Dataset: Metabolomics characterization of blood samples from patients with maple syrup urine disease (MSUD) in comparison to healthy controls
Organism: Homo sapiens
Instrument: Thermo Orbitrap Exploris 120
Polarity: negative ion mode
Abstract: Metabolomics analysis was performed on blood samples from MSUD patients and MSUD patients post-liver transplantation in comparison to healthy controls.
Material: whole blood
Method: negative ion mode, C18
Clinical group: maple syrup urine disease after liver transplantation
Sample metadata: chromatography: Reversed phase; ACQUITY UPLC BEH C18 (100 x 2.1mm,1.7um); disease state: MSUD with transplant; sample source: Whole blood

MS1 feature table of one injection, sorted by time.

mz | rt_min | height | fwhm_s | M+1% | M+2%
408.320 | 2.51 | 9.7e4 | 4 | - | -
707.639 | 2.51 | 8.5e4 | 19 | - | -
435.315 | 2.51 | 5.3e4 | 8 | - | -
384.312 | 2.52 | 1.4e5 | 3 | - | -
407.317 | 2.52 | 3.1e5 | 4 | - | -
438.299 | 2.52 | 1.2e5 | 4 | - | -
449.364 | 2.52 | 9.5e4 | 11 | - | -
365.267 | 2.52 | 6.7e4 | 10 | - | -
678.604 | 2.52 | 6.7e4 | 7 | - | -
339.327 | 2.52 | 6.5e4 | 8 | - | -
526.351 | 2.52 | 5.6e4 | 2 | - | -
433.317 | 2.52 | 5.1e4 | 1 | - | -
341.270 | 2.53 | 1.9e5 | 7 | - | -
665.355 | 2.53 | 1.1e5 | 5 | - | -
221.082 | 2.53 | 7.2e4 | 16 | - | -
776.600 | 2.53 | 7.1e4 | 6 | - | -
417.322 | 2.53 | 5.8e4 | 15 | - | -
739.511 | 2.53 | 5.3e4 | 3 | - | -
501.395 | 2.53 | 5.2e4 | 1 | - | -
201.042 | 2.53 | 5.2e4 | 6 | - | -
792.555 | 2.53 | 3.2e5 | 16 | - | -
256.226 | 2.53 | 2.8e5 | 2 | - | -
374.277 | 2.53 | 1.2e5 | 3 | - | -
357.280 | 2.53 | 1.1e5 | 5 | - | -
416.310 | 2.53 | 7.7e4 | 1 | - | -
407.301 | 2.53 | 7.1e4 | 14 | - | -
311.982 | 2.53 | 5.0e4 | 7 | - | -
587.508 | 2.54 | 5.2e5 | 5 | 45 | -
601.523 | 2.54 | 5.2e5 | 4 | 40 | -
431.195 | 2.54 | 3.8e5 | 4 | - | -
627.414 | 2.54 | 2.5e5 | 2 | 61 | 39
313.079 | 2.54 | 1.6e5 | 4 | - | -
659.547 | 2.54 | 1.4e5 | 2 | - | -
802.487 | 2.54 | 1.3e5 | 5 | - | -
464.315 | 2.54 | 1.3e5 | 2 | - | -
367.322 | 2.54 | 1.2e5 | 5 | - | -
359.265 | 2.54 | 1.1e5 | 2 | - | -
499.379 | 2.54 | 1.1e5 | 8 | - | -
123.902 | 2.54 | 5.7e4 | 8 | - | -
185.082 | 2.54 | 5.3e4 | 3 | - | -
301.238 | 2.54 | 5.1e5 | 4 | 25 | -
353.210 | 2.54 | 4.6e5 | 3 | 21 | -
323.221 | 2.54 | 4.6e5 | 3 | 16 | -
533.455 | 2.54 | 3.5e5 | 2 | 36 | -
316.254 | 2.54 | 3.4e5 | 3 | 31 | 98
432.192 | 2.54 | 3.2e5 | 3 | - | -
315.254 | 2.54 | 3.2e5 | 2 | - | -
340.211 | 2.54 | 3.1e5 | 3 | - | -
403.264 | 2.54 | 3.1e5 | 6 | 33 | -
828.503 | 2.54 | 1.6e5 | 6 | 58 | -
758.534 | 2.54 | 1.3e5 | 6 | - | -
561.489 | 2.54 | 1.2e5 | 3 | - | -
700.529 | 2.54 | 1.1e5 | 5 | - | -
87.009 | 2.54 | 1.1e5 | 50 | - | -
165.019 | 2.54 | 8.6e4 | 3 | - | -
344.269 | 2.54 | 8.5e4 | 4 | - | -
829.534 | 2.54 | 7.5e4 | 4 | - | -
540.508 | 2.54 | 7.0e4 | 4 | - | -
784.477 | 2.54 | 7.0e4 | 3 | - | -
277.181 | 2.54 | 7.0e4 | 3 | - | -
200.859 | 2.54 | 6.8e4 | 5 | - | -
867.549 | 2.54 | 6.5e4 | 2 | - | -
160.937 | 2.54 | 6.3e4 | 3 | - | -
355.158 | 2.55 | 5.3e5 | 2 | 15 | -
814.561 | 2.55 | 4.1e5 | 22 | - | -
415.307 | 2.55 | 2.8e5 | 5 | - | -
728.560 | 2.55 | 2.2e5 | 14 | 36 | -
761.572 | 2.55 | 2.2e5 | 8 | - | -
701.594 | 2.55 | 2.1e5 | 4 | - | -
848.543 | 2.55 | 1.6e5 | 10 | - | -
379.226 | 2.55 | 1.5e5 | 3 | - | -
487.384 | 2.55 | 1.4e5 | 3 | - | -
738.508 | 2.55 | 1.3e5 | 4 | - | -
720.615 | 2.55 | 8.9e4 | 8 | - | -
309.280 | 2.55 | 8.3e4 | 4 | - | -
81.506 | 2.55 | 7.9e4 | 8 | - | -
695.312 | 2.55 | 6.9e4 | 4 | - | -
816.565 | 2.55 | 6.8e4 | 4 | - | -
232.047 | 2.55 | 6.5e4 | 2 | - | -
418.177 | 2.55 | 5.2e4 | 2 | - | -
593.479 | 2.55 | 3.3e5 | 6 | 38 | -
362.261 | 2.55 | 3.1e5 | 4 | - | -
850.560 | 2.55 | 2.0e5 | 6 | - | -
793.559 | 2.55 | 1.7e5 | 14 | 55 | -
419.239 | 2.55 | 1.3e5 | 2 | - | -
433.190 | 2.55 | 1.1e5 | 5 | - | -
654.429 | 2.55 | 1.1e5 | 2 | - | -
379.252 | 2.55 | 8.6e4 | 2 | - | -
784.514 | 2.55 | 8.3e4 | 6 | - | -
70.563 | 2.55 | 5.6e4 | 3 | - | -
563.505 | 2.55 | 6.7e5 | 2 | 41 | -
70.312 | 2.55 | 3.0e5 | 1 | - | -
613.523 | 2.55 | 2.2e5 | 3 | - | -
695.466 | 2.55 | 2.1e5 | 7 | 55 | -
627.539 | 2.55 | 1.8e5 | 2 | 51 | -
720.538 | 2.55 | 1.6e5 | 9 | - | -
261.984 | 2.55 | 1.4e5 | 5 | - | -
381.174 | 2.55 | 1.2e5 | 3 | - | -
366.226 | 2.55 | 1.1e5 | 4 | - | -
539.505 | 2.55 | 1.1e5 | 4 | - | -
